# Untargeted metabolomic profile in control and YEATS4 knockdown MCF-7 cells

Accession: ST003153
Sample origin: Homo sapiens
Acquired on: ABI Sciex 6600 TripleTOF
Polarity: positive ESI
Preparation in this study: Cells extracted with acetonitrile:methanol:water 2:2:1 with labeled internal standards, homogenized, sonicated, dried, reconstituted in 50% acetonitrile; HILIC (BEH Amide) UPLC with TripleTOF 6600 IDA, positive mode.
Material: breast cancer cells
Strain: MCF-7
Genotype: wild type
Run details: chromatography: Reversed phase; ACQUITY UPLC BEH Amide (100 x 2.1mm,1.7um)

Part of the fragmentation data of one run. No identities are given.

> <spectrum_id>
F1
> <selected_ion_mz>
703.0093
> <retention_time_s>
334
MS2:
104.994   2
128.956   10
187.002   5
269.010   12
292.972   100
374.980   41
433.025   4
456.986   41
538.987   15
//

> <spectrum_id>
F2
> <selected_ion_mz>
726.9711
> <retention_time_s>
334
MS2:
128.956   18
269.010   12
292.972   47
316.935   28
374.977   29
398.945   42
456.986   19
480.948   100
562.958   65
644.969   12
//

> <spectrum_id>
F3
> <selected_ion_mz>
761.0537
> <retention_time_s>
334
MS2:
104.996   2
187.002   5
269.010   59
351.013   10
433.022   100
480.951   3
515.030   60
597.030   4
//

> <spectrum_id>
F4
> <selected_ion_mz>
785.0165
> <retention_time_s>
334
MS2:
128.957   4
187.002   4
269.007   11
292.972   37
374.977   28
433.022   6
456.986   61
538.994   100
620.998   36
703.000   6
//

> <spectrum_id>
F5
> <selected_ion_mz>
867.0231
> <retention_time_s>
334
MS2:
187.000   3
269.005   11
292.972   9
374.974   13
456.983   24
538.990   95
562.958   3
621.001   100
703.000   67
785.015   21
//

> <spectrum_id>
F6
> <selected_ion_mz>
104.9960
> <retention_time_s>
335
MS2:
41.047   86
43.009   86
44.945   86
51.077   86
53.055   86
53.994   86
55.010   86
56.899   86
57.032   86
78.971   100
//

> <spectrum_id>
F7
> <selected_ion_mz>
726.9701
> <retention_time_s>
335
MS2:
104.991   3
128.959   13
186.998   6
269.012   9
292.964   8
316.932   28
398.937   48
480.945   100
562.951   65
644.958   13
//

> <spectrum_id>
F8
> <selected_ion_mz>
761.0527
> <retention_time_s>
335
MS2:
187.002   4
269.007   61
351.015   8
433.022   100
515.033   63
597.033   3
//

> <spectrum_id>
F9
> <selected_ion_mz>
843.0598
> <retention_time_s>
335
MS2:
269.012   10
351.013   5
433.025   36
515.027   100
597.040   12
679.046   4
//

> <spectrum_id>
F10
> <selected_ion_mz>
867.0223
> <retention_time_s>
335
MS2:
269.007   12
292.972   11
374.976   11
433.030   6
456.989   25
515.027   10
538.990   86
621.001   100
703.003   73
785.010   23
//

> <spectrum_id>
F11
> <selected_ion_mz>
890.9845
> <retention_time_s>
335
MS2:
269.012   21
480.948   14
538.986   15
562.957   30
621.001   36
644.962   83
703.007   17
726.970   100
767.967   17
808.981   41
//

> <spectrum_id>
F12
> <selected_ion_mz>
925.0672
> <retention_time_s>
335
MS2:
269.007   11
351.010   3
433.025   47
515.030   100
597.036   74
644.951   4
679.046   42
726.966   5
761.054   21
843.045   6
//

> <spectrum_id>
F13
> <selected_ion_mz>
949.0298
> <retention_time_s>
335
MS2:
269.005   6
292.967   4
433.025   5
456.977   5
515.030   7
538.986   21
621.001   51
703.011   73
785.014   100
867.023   42
//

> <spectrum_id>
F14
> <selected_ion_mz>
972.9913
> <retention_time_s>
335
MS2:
269.009   12
644.958   38
703.000   22
726.966   59
785.014   26
808.977   100
849.988   31
867.027   12
890.976   89
972.993   12
//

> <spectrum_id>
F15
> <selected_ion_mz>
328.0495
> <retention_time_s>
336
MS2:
62.983   12
120.007   40
164.037   100
//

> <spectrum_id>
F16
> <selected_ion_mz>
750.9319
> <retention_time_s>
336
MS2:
128.956   25
250.961   8
292.979   7
316.932   17
422.910   11
504.906   60
545.909   8
586.922   100
627.926   5
668.922   28
//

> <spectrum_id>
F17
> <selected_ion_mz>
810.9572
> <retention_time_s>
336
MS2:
128.954   11
504.912   19
520.947   13
586.922   45
602.940   29
627.916   10
646.966   10
668.922   100
684.952   18
750.926   15
//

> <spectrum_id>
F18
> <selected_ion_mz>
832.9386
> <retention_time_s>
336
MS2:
128.957   10
269.014   5
422.901   6
504.909   11
586.919   49
627.905   3
668.925   100
709.917   12
750.919   43
832.927   4
//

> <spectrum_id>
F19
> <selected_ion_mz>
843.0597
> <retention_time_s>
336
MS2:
269.007   10
351.018   6
433.022   38
515.033   100
597.036   12
668.922   2
679.039   6
//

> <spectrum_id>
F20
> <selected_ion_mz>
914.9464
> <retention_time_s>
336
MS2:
269.007   17
433.022   40
515.030   77
586.919   20
597.047   16
668.915   60
750.930   99
791.943   19
832.931   100
914.946   16
//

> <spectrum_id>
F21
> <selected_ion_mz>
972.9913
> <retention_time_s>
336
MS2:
269.007   15
562.957   8
644.958   32
726.970   65
767.963   9
808.965   100
849.984   24
850.484   8
890.976   97
972.997   21
//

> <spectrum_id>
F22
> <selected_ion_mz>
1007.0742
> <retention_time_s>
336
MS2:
269.007   8
433.019   23
515.027   98
597.030   42
679.039   100
761.054   47
808.969   14
843.061   74
890.976   10
925.053   12
//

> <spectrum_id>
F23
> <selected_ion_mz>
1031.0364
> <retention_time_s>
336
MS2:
269.009   7
515.020   8
539.000   9
620.994   19
679.035   7
703.007   34
785.018   65
867.023   100
949.032   49
1031.046   9
//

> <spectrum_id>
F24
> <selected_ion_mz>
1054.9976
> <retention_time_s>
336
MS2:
644.969   12
726.970   16
785.002   15
808.981   41
867.011   25
890.985   70
931.982   20
972.989   100
1014.001   16
1055.006   27
//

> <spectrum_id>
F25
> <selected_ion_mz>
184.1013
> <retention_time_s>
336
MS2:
52.074   25
58.068   50
72.904   25
82.999   25
86.108   25
102.096   100
107.894   25
125.025   50
141.079   25
180.931   25
//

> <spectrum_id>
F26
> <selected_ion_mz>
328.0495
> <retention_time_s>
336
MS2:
62.984   11
120.007   42
164.035   100
//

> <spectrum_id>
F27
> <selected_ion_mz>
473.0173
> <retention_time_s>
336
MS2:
62.983   36
104.994   8
125.031   4
128.957   17
144.989   45
187.000   19
226.997   100
234.929   6
269.009   10
316.930   6
//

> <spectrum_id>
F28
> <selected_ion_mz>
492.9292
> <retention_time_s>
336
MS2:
104.996   6
120.006   6
128.957   100
164.031   49
165.036   22
226.997   11
246.043   8
247.016   14
329.053   8
446.870   14
//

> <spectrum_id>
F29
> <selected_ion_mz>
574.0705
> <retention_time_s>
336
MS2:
128.954   21
164.035   78
246.045   25
250.961   5
268.024   4
269.012   5
292.969   6
306.000   4
316.932   19
328.047   100
//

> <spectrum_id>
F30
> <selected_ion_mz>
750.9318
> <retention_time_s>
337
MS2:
128.956   27
186.998   5
269.012   6
292.974   6
322.006   6
422.899   17
504.916   70
586.909   100
627.912   16
668.922   41
//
